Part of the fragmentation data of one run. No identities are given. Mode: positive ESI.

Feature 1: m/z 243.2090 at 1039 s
strong (>30%): 141.9910 141.9944 183.0153 183.0191 183.0268 184.9893
medium (5-30%): 113.0583 124.9646 165.9966 183.9684 184.9855 187.1517 243.2111

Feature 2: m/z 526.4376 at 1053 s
strong (>30%): 468.2981 526.4308 526.4405
medium (5-30%): 468.2706 468.2920 509.3897

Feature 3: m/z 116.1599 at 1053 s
strong (>30%): 74.0989
medium (5-30%): 72.0817

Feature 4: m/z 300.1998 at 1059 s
strong (>30%): 283.1640 283.1735 283.1902 300.2006
medium (5-30%): 89.0584 133.0873 151.0958 177.1152 242.0534 283.1473 283.2543

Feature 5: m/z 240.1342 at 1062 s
strong (>30%): 240.1335
medium (5-30%): 127.0801 127.0881 127.0913 179.0249 180.0226

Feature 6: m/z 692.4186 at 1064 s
strong (>30%): 413.2554 413.2669 413.2755 414.2642 414.2699 692.4135 692.4209 692.4283
medium (5-30%): 414.2469

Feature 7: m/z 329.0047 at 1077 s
strong (>30%): 329.0048
medium (5-30%): 98.9834 164.9169 174.9874 174.9912 174.9949 174.9987 176.9817 176.9892 250.9975 251.0064 252.9892 252.9959 253.0026

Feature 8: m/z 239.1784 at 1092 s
strong (>30%): 84.0806 89.0571 133.0841 154.0802 197.0895
medium (5-30%): 199.1458 202.9622 203.1817 221.1438 221.1775 221.1943

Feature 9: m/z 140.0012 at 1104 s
strong (>30%): 98.9764 98.9792
medium (5-30%): 139.9995 140.0029
weak (<5%): 54.9910 96.9974 98.0900 99.0889

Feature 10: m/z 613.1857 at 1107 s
strong (>30%): 613.1826
medium (5-30%): 550.8881
weak (<5%): 267.1050

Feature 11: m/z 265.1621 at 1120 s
strong (>30%): 149.0244 182.0782 209.1319 247.2381

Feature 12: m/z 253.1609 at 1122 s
strong (>30%): 59.0686 98.9809 174.9915 253.1580

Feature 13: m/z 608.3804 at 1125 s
strong (>30%): 608.3780 608.3850
medium (5-30%): 502.7496 550.3312 564.8102 564.9042 586.3575 586.7784 591.3392

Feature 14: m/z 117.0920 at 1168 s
strong (>30%): 59.0653 74.0966 75.0984 98.9709 98.9765 117.0912
medium (5-30%): 54.9828

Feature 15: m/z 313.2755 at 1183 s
strong (>30%): 313.2797
medium (5-30%): 59.0663 91.0536 149.0223 205.0851 245.2355 246.2300 264.2399 296.2572 296.2620

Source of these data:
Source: Homo sapiens
Preparation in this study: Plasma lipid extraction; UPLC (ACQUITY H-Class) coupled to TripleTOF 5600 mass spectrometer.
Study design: Plasma lipidomics of women with cervical intraepithelial neoplasia grades 1 and 2/3, cervical cancer, and healthy controls. The study asks how plasma lipids change along progression from normal to precancer to cancer.
This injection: clinical group: cervical intraepithelial neoplasia grade 1; material: plasma
Dataset: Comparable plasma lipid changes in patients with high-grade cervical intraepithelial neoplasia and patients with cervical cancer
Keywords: Cervical cancer, Lipid metabolism
